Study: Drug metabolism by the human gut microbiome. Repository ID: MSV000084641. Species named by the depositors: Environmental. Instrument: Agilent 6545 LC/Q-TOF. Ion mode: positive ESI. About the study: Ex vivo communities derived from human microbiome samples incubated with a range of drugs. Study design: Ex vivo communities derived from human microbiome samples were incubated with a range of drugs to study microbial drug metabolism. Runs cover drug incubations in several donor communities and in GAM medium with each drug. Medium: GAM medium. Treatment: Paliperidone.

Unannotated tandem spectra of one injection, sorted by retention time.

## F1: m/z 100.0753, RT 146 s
INTENSE (over 25%): m/z 100.075

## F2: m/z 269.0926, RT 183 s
INTENSE (over 25%): m/z 112.954; 134.095; 135.003; 136.012; 137.020; 144.919; 154.896; 160.914; 174.049; 188.911; 193.081
MODERATE (5 to 25%): m/z 108.025; 110.905; 114.940; 115.051; 125.070; 128.865; 129.055; 135.019; 136.035; 143.070; 150.078; 151.030; 165.030; 178.924; 211.086; 220.059; 221.084

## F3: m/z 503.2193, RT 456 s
INTENSE (over 25%): m/z 135.055; 233.108; 283.118
MODERATE (5 to 25%): m/z 137.070; 163.049; 190.065; 265.107; 284.120
FAINT (up to 5%): m/z 147.054; 203.080; 215.081; 255.123

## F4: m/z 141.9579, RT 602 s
INTENSE (over 25%): m/z 100.932; 100.945
MODERATE (5 to 25%): m/z 115.051; 131.030

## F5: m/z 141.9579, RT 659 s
INTENSE (over 25%): m/z 100.934; 101.035; 117.075; 118.123

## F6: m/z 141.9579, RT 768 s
INTENSE (over 25%): m/z 128.062
MODERATE (5 to 25%): m/z 106.359; 132.916; 134.279

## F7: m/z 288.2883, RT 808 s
INTENSE (over 25%): m/z 106.086; 128.870; 156.865; 172.860
MODERATE (5 to 25%): m/z 100.932; 112.876; 130.063; 134.089; 144.870; 145.100; 178.120
FAINT (up to 5%): m/z 102.088; 110.991; 111.865; 112.019; 116.057; 117.055; 124.084; 124.940; 129.070; 132.011; 144.042; 157.870; 161.040; 173.869; 186.972; 202.035; 205.074

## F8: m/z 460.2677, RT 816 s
INTENSE (over 25%): m/z 119.085; 135.080
MODERATE (5 to 25%): m/z 107.085
FAINT (up to 5%): m/z 111.043; 120.088; 129.054; 133.064

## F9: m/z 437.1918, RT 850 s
INTENSE (over 25%): m/z 108.044; 111.083; 122.058; 125.066; 138.035; 175.142; 187.097; 195.050; 207.115; 224.109; 233.899; 244.134; 250.866; 292.108; 303.119; 304.745; 349.145; 360.135; 419.355; 437.194
MODERATE (5 to 25%): m/z 122.981; 141.010; 199.039; 217.021; 242.117; 330.117; 351.160; 389.153

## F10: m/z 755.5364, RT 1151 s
INTENSE (over 25%): m/z 120.966; 164.007; 592.535; 614.514
MODERATE (5 to 25%): m/z 145.995; 165.010; 166.010; 591.532; 632.526; 712.492
FAINT (up to 5%): m/z 109.099; 137.131; 223.064; 223.225; 240.239; 279.261; 311.168; 433.232; 455.254; 615.515; 755.536

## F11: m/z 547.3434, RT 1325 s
INTENSE (over 25%): m/z 107.085; 109.100; 111.118; 123.114; 141.041; 147.043; 149.019; 159.042; 171.077; 173.056; 185.055; 187.072; 191.079; 199.037; 199.131; 201.090; 205.104; 211.116; 216.148; 217.031; 217.093; 225.053; 239.108; 253.122; 255.134; 281.189; 462.346; 487.256

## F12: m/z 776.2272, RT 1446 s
INTENSE (over 25%): m/z 147.062; 223.061; 266.995; 281.049; 341.017; 355.068
MODERATE (5 to 25%): m/z 101.072; 115.073; 145.083; 149.040; 207.032; 208.029; 221.084; 267.996; 311.295; 326.968; 342.010; 356.066; 371.101; 415.041; 429.088
FAINT (up to 5%): m/z 137.133; 171.080; 184.107; 198.129; 265.013; 283.265; 416.028
